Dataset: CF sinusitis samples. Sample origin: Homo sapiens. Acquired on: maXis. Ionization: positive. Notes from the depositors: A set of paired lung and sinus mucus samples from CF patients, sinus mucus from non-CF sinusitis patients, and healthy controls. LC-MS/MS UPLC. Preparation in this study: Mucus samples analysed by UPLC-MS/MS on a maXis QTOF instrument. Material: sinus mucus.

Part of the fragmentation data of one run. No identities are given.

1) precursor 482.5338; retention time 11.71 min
strong (>30%): 482.5365
medium (5-30%): 480.5473 464.5201 450.2459 367.4212 349.1784 269.2967 266.1868 259.2771 254.2845 235.1340 230.9290 230.2464 230.0682 162.9393 158.9653 149.0600 129.9942

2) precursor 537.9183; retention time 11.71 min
strong (>30%): 308.9788 282.2747 277.1058 226.9478 200.9574 197.9785 158.9625 129.9885
medium (5-30%): 535.6255 489.5826 407.4627 282.3246 282.1142 265.9660 254.2892 195.0057 137.0607 107.0832

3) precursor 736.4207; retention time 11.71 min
strong (>30%): 721.3159 430.9141 380.1450 362.9300 350.2465 327.1064 226.9531 158.9677
medium (5-30%): 658.2796 634.8795 602.4012 489.8864 426.2257 381.3008 336.9421 295.9448 270.9682 228.9557

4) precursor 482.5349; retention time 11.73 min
strong (>30%): 482.5341 254.2851
medium (5-30%): 465.2333 464.5326 422.2373 342.9034 307.1519 298.9274 283.1179 270.9780 268.2983 264.9706 258.2797 255.2932 230.2524 172.1217 158.9628 122.0637

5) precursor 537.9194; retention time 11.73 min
strong (>30%): 282.3177 265.9698 226.9522 200.9518 158.9674 129.9890
medium (5-30%): 536.2844 535.2525 514.2866 513.6188 513.2896 502.8198 493.2974 475.3974 298.9206 256.2640 183.1738 130.9786

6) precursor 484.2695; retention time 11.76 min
strong (>30%): 482.5377
medium (5-30%): 484.2732 482.3131 482.2807 482.0858 481.5660 481.2865 462.3018 446.0371 377.2558 375.2639 356.2312 349.1115 300.9196 288.1531 226.9545 179.0678 158.9708

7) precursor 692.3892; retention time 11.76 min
strong (>30%): 352.9115 226.9541 158.9662
medium (5-30%): 692.3809 562.8195 508.8580 420.8863 370.9047 362.9335 331.1610 314.9580 298.9171 295.0997 281.9371 218.9216 216.9234 150.1237 135.0457

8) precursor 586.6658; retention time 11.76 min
strong (>30%): 452.8425 315.1205 226.9533 158.9653
medium (5-30%): 586.6597 584.5839 554.8686 542.6170 454.1691 428.9583 362.9322 294.9423 265.9596 245.0851 243.9395 242.9245 216.9191 176.0500

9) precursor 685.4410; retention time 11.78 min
strong (>30%): 685.4404 619.5338 226.9520
medium (5-30%): 683.6909 677.8829 649.3792 648.8063 644.0802 620.5439 620.5303 430.9102 385.1827 362.9309 335.2042 239.9692 216.9308 158.9650 135.0018

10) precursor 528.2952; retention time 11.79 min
strong (>30%): 526.6039 525.2986 507.5345 496.3476 484.2779 481.2167 438.4952 362.9281 353.1054 326.8976 294.9425 233.1515 227.9630 226.9530 200.9533 172.0356 158.9663 123.0441

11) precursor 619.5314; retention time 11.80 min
strong (>30%): 619.5317
medium (5-30%): 617.4570 582.8224 572.3305 534.2078 494.5225 404.9070 363.2748 362.9338 342.3176 315.2901 265.9596 226.9551 221.0362 218.9198 174.9585 158.9649 90.9772

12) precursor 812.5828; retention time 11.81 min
strong (>30%): 150.1298
medium (5-30%): 610.9501 508.5976 473.0051 430.9119 406.9534 405.9255 404.9233 362.9268 336.9313 270.9796 265.9649 226.9579 216.9327 200.9527 197.9712 158.9628 151.1332

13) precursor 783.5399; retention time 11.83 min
strong (>30%): 660.7891 648.5612 647.5646 362.9301 226.9552
medium (5-30%): 648.5699 579.9344 514.8915 498.9084 430.9175 378.8927 270.9835 242.9276 184.0988 184.0691 158.9653 122.0967 121.0982

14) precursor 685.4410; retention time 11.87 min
strong (>30%): 685.4375 620.5367 619.5326
medium (5-30%): 621.5311 600.3563 557.8725 441.8982 414.8272 383.0063 336.2654 309.1643 265.9660 265.1164 226.9550 163.1121 159.9706 158.9665 146.9850

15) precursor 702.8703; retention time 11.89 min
strong (>30%): 362.9283 226.9544
medium (5-30%): 339.2883 294.9430 158.9658
weak (<5%): 624.8511 553.3788 527.8789 498.9205 451.8224 430.9177 363.9319 341.2984 293.1815 279.2767 239.9805 150.1414 105.0153

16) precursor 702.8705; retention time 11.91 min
strong (>30%): 362.9305 226.9535
medium (5-30%): 701.0054 461.1728 432.9203 430.9155 368.8493 294.9422 227.9570 158.9652
weak (<5%): 670.3527 619.3116 609.1019 404.9197 347.3622 310.9375 228.9580 184.0745

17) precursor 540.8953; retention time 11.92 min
strong (>30%): 282.3179 270.9845 202.9926 200.9543 158.9610 135.0031 130.9945
medium (5-30%): 539.3490 539.2889 538.3003 537.5956 336.9408 269.9928 268.9637 265.9646 226.9845 132.9837 129.9897

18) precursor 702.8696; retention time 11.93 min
strong (>30%): 226.9545
medium (5-30%): 430.9245 362.9309 336.9189 294.9387 227.9550 158.9644
weak (<5%): 670.3760 604.3566 434.9143 420.8153 363.9333 295.9431 284.9660 273.1939 193.0790 159.9680 150.1253

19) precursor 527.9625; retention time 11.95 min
strong (>30%): 527.9576 526.2843 525.3533 495.2796 482.3810 352.9034 226.9563 151.0689
medium (5-30%): 525.2922 496.8487 462.2290 447.9221 430.9143 323.1303 253.0405 242.9245 200.9561 197.9768

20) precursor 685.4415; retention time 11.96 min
strong (>30%): 685.4377 620.5331 619.5358 226.9510 158.9732
medium (5-30%): 680.7618 621.5472 585.3926 541.8940 530.9149 492.8201 362.9259 320.8484 300.9092 265.9644 218.9168 214.9976 150.1272

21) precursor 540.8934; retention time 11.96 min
strong (>30%): 265.9696 200.9537 135.0032
medium (5-30%): 538.7959 538.6022 538.5629 538.3788 538.3141 496.5294 475.4798 450.8331 320.8662 282.3257 271.0501 270.9791 226.9523 197.9796 130.9968

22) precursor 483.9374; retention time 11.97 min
strong (>30%): 483.9360 482.3218 482.2671 481.5049 481.2680 465.5381 415.2975 404.9037 353.7564 349.2081 340.1596 309.1363 304.2707 258.2783 249.1553 210.0596 164.0769 158.9634

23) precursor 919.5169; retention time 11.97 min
strong (>30%): 226.9535
medium (5-30%): 916.8362 761.8068 732.8104 726.2739 651.8768 647.5630 645.6064 514.8915 444.9239 442.9238 380.9564 329.9814 312.9480 294.9408 243.9429 227.9559 158.9661

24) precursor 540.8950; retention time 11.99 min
strong (>30%): 226.9557 200.9549 135.0025
medium (5-30%): 539.3166 538.5947 538.3439 465.5209 368.8455 270.9786 265.1812 249.1207 230.9263 227.9900 174.9532 158.9660 150.1262 132.9906 129.9883

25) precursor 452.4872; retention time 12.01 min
strong (>30%): 452.4890
medium (5-30%): 393.2235 262.0243 256.2672 254.8991 228.2286 200.2005 141.9569 130.1259 107.9664
weak (<5%): 420.8602 413.2520 340.0568 313.3284 186.9587 172.1217 135.0064 71.0441

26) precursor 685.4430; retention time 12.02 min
strong (>30%): 685.4432 226.9547
medium (5-30%): 648.3501 625.8116 619.5281 521.1650 420.9337 398.9309 361.2521 348.9999 343.1245 329.2443 312.8776 265.9758 218.9257 216.9132 159.9781 150.1271

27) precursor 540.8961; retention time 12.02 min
strong (>30%): 200.9542
medium (5-30%): 539.3674 539.2959 538.5981 538.2957 492.5550 482.5535 434.8271 379.1329 349.0074 338.9787 282.3160 273.1939 266.9699 197.9781 158.9642 135.0043 129.9905

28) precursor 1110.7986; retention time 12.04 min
strong (>30%): 951.5986 839.8550 770.8587 702.8725 566.8948 498.9003 430.9180 226.9547
medium (5-30%): 907.8015 647.5544 605.9135 602.8360 437.2209 429.0984 354.8990 353.0156 197.9768 176.9383

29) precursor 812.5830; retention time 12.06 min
strong (>30%): 151.1339 150.1282
medium (5-30%): 736.8511 673.8783 653.7990 608.8777 605.9056 570.9173 540.9012 540.8651 537.9169 474.9407 472.9231 469.9214 430.9117 226.9542 158.9703 146.1224

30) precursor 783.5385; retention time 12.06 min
strong (>30%): 648.5630 647.5656 158.9667
medium (5-30%): 729.8557 722.5190 692.8253 649.5729 595.3005 515.8945 429.8779 375.9466 362.9250 265.9628 242.9338 227.9540 226.9517 122.0967 90.9810

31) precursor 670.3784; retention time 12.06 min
strong (>30%): 670.3781 566.8962 265.9639 226.9523 158.9678
medium (5-30%): 668.6247 600.3514 573.1735 560.5225 523.1752 467.8684 381.2944 362.9308 294.9664 270.9846 235.1584 172.1191 136.1163

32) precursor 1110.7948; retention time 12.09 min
strong (>30%): 969.1325 919.7552 897.2846 839.8594 838.8396 771.8710 770.8656 702.8652 647.5497 634.8809 566.8958 488.9531 430.9170 420.9092 362.9095 279.1237 226.9547 200.9548

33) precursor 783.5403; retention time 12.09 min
strong (>30%): 780.4494 648.5663 647.5660 602.8342 381.2867 226.9572
medium (5-30%): 781.5566 780.9368 780.5530 649.5763 576.9294 532.8931 480.8500 472.9012 378.9084 362.9325 242.9311 158.9703

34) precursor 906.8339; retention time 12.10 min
strong (>30%): 566.8994 498.9148 430.9182 362.9301 294.9425 226.9551
medium (5-30%): 702.8592 647.5851 634.8779 605.5314 600.8635 567.8935 375.0249 363.9224 361.2634 270.9747 243.9398 158.9640

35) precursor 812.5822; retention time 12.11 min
strong (>30%): 537.9209 226.9528 150.1291
medium (5-30%): 809.5571 610.9307 605.8878 566.8872 540.8924 472.9037 469.9348 430.9223 406.9687 404.9261 362.9341 313.1628 294.9508 158.9609 135.1095

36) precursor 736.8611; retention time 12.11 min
strong (>30%): 566.8804 465.2232 430.9256 226.9552
medium (5-30%): 671.6741 625.8066 602.8800 590.8222 532.2822 446.1169 378.9072 352.9072 327.9203 301.2925 270.9780 242.9276 158.9657 150.1262

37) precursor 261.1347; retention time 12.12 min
strong (>30%): 261.1327 231.1532 218.1519 217.1536 205.1351 199.0591 189.1091 111.0948
medium (5-30%): 209.1261 201.1424 191.1398 177.1317 172.1009 160.0990 137.1026 135.0827 121.1003

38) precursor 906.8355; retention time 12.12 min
strong (>30%): 498.9075 430.9185 362.9313 226.9552
medium (5-30%): 724.7944 718.8753 647.5573 636.8856 634.8829 624.8810 597.8525 568.8886 566.9008 499.9187 438.2076 431.9182 395.9275 268.9702

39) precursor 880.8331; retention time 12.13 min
strong (>30%): 770.8641 768.7162 741.8828 702.9171 702.8615 692.3539 678.8805 676.9218 673.9069 648.1677 608.8791 605.9000 474.9503 430.9126 369.0443 362.9324 226.9554 158.9655

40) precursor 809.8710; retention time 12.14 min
strong (>30%): 401.9431 150.1292
medium (5-30%): 747.4777 566.8967 472.9066 469.9207 430.9200 404.9296 404.9119 363.9352 362.9322 336.9337 265.9613 227.9540 226.9530 200.9566 151.1307 135.1086

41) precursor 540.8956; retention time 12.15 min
strong (>30%): 336.9299 200.9540 158.9648 135.0050
medium (5-30%): 538.4943 464.5338 311.9525 282.3197 280.9088 265.9630 264.9317 243.9398 226.9557 221.1427 172.9295 160.9714 129.9918 123.0441

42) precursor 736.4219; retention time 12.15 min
strong (>30%): 362.9294 226.9549
medium (5-30%): 518.8777 490.8560 464.8599 462.8839 430.9215 397.2275 396.9618 379.9394 336.9226 328.9555 218.9286 159.9680 158.9635 153.0568 107.9706 90.9753

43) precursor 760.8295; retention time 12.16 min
strong (>30%): 758.5201 666.9783 544.0179 474.9375 420.8872 404.9237 386.8562 362.9301 352.9051 286.9179 270.9789 265.9612 226.9535 218.9227 216.9241 200.9533 184.0758 133.9816

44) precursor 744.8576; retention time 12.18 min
strong (>30%): 608.8856 540.8977 472.9078 469.9340 336.9332 226.9540
medium (5-30%): 505.9082 474.9389 473.8964 446.8949 430.9208 406.9464 404.9189 362.9286 270.9789 265.9622 158.9703 150.1311

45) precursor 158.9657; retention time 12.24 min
strong (>30%): 146.0851 145.0741 118.0687
medium (5-30%): 144.0847 120.0775 119.0569

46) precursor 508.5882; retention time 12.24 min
strong (>30%): 508.5872
medium (5-30%): 483.5595 441.3085 403.1955 377.2558 373.0926 363.2217 334.1702 333.2031 320.2498 299.1305 200.9542 185.2103 162.9428 140.9604 107.9685
weak (<5%): 373.0119 243.1727

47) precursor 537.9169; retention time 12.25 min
strong (>30%): 226.9526 200.9541 158.9646 129.9874
medium (5-30%): 536.2844 534.6219 500.4796 475.2889 367.1695 296.3249 282.2801 271.1156 266.9715 265.9541 255.2964 197.9786 177.1105 135.0018

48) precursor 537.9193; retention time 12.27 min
strong (>30%): 200.9529 129.9870
medium (5-30%): 520.3930 513.6182 513.2739 506.8622 490.5342 283.3155 282.3215 282.2813 275.1678 265.9620 226.9521 201.9561 199.9699 197.9936 193.0845 158.9648

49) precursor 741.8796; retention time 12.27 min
strong (>30%): 404.9200 336.9305 265.9670 226.9558 200.9532
medium (5-30%): 671.8752 472.9046 437.0253 431.9270 430.9221 404.9598 404.8741 401.9489 400.0885 328.8905 255.9328 227.9930 149.0236

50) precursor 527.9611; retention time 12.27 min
strong (>30%): 527.9612 526.3342 525.8416 525.3397 525.2986 484.2613 457.2024 419.9584 317.2119 254.2894 252.1391 226.9514 218.9227 200.9544 191.0298 158.9649 150.1311 120.9930

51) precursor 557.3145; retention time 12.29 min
strong (>30%): 557.3073 554.3811 516.5140 513.9391 513.6258 430.9143 419.2124 366.9140 362.9379 341.2028 336.9280 322.2687 240.9186 226.9536 216.9268 200.9490 132.9883
medium (5-30%): 218.9180

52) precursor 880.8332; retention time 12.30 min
strong (>30%): 877.7078 877.5427 608.8971 608.8655 566.8967 537.9286 501.9901 481.2603 472.9084 362.9388 336.9299 294.9438 272.9933 270.9804 244.1606 227.9574 226.9522 158.9645

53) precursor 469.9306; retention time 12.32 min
strong (>30%): 200.9539 132.9929 129.9881
medium (5-30%): 468.3162 415.2813 399.1774 386.1911 332.1214 321.1621 265.9742 226.9576 217.0539 201.9589 197.9810 195.0613 183.0741 158.9665 121.0609

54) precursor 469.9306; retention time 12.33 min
strong (>30%): 265.9653 200.9553 197.9743 129.9887
medium (5-30%): 468.2731 468.1181 467.5284 467.3114 467.2616 336.9267 269.1367 268.9735 260.9076 254.0609 230.9414 226.9541 220.0992 172.1113

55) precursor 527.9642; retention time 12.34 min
strong (>30%): 527.9608 488.8387 477.2825 325.0615 226.9509
medium (5-30%): 525.2940 508.8984 495.2574 447.9178 413.2641 395.1953 324.9933 321.9794 293.1338 265.9660 255.2964 239.9743 158.9614

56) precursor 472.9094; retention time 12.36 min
strong (>30%): 407.3020 338.2939 323.1196 253.0975 240.9186 205.0877 204.9424 200.9537 140.9628 135.0056 132.9906 129.9898
medium (5-30%): 471.2321 420.9011 357.1709 226.9575 204.0772 116.0512

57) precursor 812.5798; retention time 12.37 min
strong (>30%): 404.9175 150.1288
medium (5-30%): 780.4474 675.5822 637.8073 472.9127 469.9322 430.9192 401.9417 363.9450 362.9285 339.9981 336.9282 226.9567 200.9523 151.1310 129.9987 107.0749

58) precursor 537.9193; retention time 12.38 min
strong (>30%): 492.5418 265.9629 226.9563 200.9540 198.9805 197.9765 158.9672 129.9893
medium (5-30%): 514.2956 497.2997 347.1137 331.9764 283.3220 268.3015 253.1228 240.9217 200.2120 121.1069

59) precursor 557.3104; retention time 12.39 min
strong (>30%): 555.5438 226.9509 216.9267 158.9635
medium (5-30%): 555.3515 513.6098 507.3462 489.2347 485.8686 420.8614 366.9140 353.0381 352.9014 294.9493 285.1676 284.9962 243.9585 217.9315

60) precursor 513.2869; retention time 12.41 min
strong (>30%): 513.2849 510.5649 479.2846 352.8399 320.9696 309.9872 307.9760 242.9311 226.9785 226.9531 200.9815 200.9538 188.1033 181.0761 160.9714 158.9703 150.1262 135.0041

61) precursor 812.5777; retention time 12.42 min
strong (>30%): 226.9565 150.1296
medium (5-30%): 582.8914 564.8326 474.9445 472.9040 469.9392 430.9255 404.9211 403.9792 362.9231 336.9334 295.9345 270.9818 227.9545 151.1337 135.1054 129.9987

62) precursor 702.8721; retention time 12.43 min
strong (>30%): 226.9533
medium (5-30%): 430.9202 362.9309 294.9414 265.9693 158.9657
weak (<5%): 700.9001 435.1094 367.9157 340.3138 339.3012 336.9372 333.1813 200.9589 197.9740 194.0897 159.9630 150.1322

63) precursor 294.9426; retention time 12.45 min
strong (>30%): 237.1065 235.1248 193.0900 162.0539 158.9661
medium (5-30%): 241.0113 230.1437 164.8298 159.0531

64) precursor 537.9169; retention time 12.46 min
strong (>30%): 520.6064 265.9674 226.9552 200.9547 129.9880
medium (5-30%): 513.7045 471.2494 416.6533 351.2156 339.2133 287.3226 261.1456 230.9338 221.9751 216.9191 197.9772 158.9643 150.1310

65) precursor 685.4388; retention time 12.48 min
strong (>30%): 685.4435 336.9358 239.9774 226.9522
medium (5-30%): 683.6249 648.3638 640.6200 430.9083 425.1253 415.1313 403.3194 352.8997 272.1226 265.9591 202.0523 184.8936 158.9628 150.1296

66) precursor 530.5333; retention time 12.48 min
strong (>30%): 530.5320 226.9517 200.9514 158.9654
medium (5-30%): 528.6840 528.4735 528.4048 527.9475 494.7925 422.9491 395.1794 385.2022 362.9259 353.8387 308.1573 250.1552 175.0453 135.0133

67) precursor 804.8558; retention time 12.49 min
strong (>30%): 362.9292 226.9535
medium (5-30%): 802.4842 801.8867 781.5653 722.7972 702.8720 693.8576 532.8425 515.8918 498.9102 441.0452 430.9212 404.9277 368.9143 336.9273 228.9617 158.9674

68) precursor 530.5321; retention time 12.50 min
strong (>30%): 530.5312 226.9491 158.9660
medium (5-30%): 528.2905 400.8571 366.1253 363.8554 362.9259 344.1538 298.1709 244.9698 243.9398 218.9198 197.0845 190.9348 183.0202 123.1192 90.9791

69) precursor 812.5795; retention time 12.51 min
strong (>30%): 336.9302 150.1299
medium (5-30%): 540.8890 472.9084 469.9314 430.9150 405.9161 404.9180 362.9229 338.9845 270.9734 266.9699 265.9648 226.9526 200.9500 184.9829 158.9664 135.1012

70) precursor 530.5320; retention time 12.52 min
strong (>30%): 530.5311 226.9547 158.9635
medium (5-30%): 528.4598 470.2260 469.4151 461.2411 459.1876 385.1944 383.0179 357.1521 276.9567 268.3015 208.9131 200.9505 162.9520 119.0765 107.9685

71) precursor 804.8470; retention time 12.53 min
strong (>30%): 265.9674 226.9535 158.9635
medium (5-30%): 710.7026 596.1554 498.9046 465.2462 463.3336 434.9143 430.9189 401.9337 362.9322 243.9523 227.9570 216.9279 198.0776 184.0745 135.0087

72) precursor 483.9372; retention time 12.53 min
strong (>30%): 483.9376 482.2694 441.2876 429.3334 404.9077 375.3217 346.0800 322.9014 271.9026 226.9579 223.1003 210.1230 207.9621 200.9602 158.9641 129.9488
medium (5-30%): 426.2545 355.9270

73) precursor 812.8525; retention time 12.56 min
strong (>30%): 430.9266 150.1297
medium (5-30%): 786.8375 746.6998 608.8813 542.9263 540.8945 537.9245 498.9075 474.9427 470.9600 401.9430 362.9345 337.9352 265.9684 226.9546 158.9703 151.1328

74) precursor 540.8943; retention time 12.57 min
strong (>30%): 200.9546 135.0062
medium (5-30%): 538.5920 497.2658 422.8591 286.3249 268.9500 241.9143 226.2504 203.0805 203.0039 197.9788 193.0956 158.9636 150.1262 130.9939 129.9876 84.0089
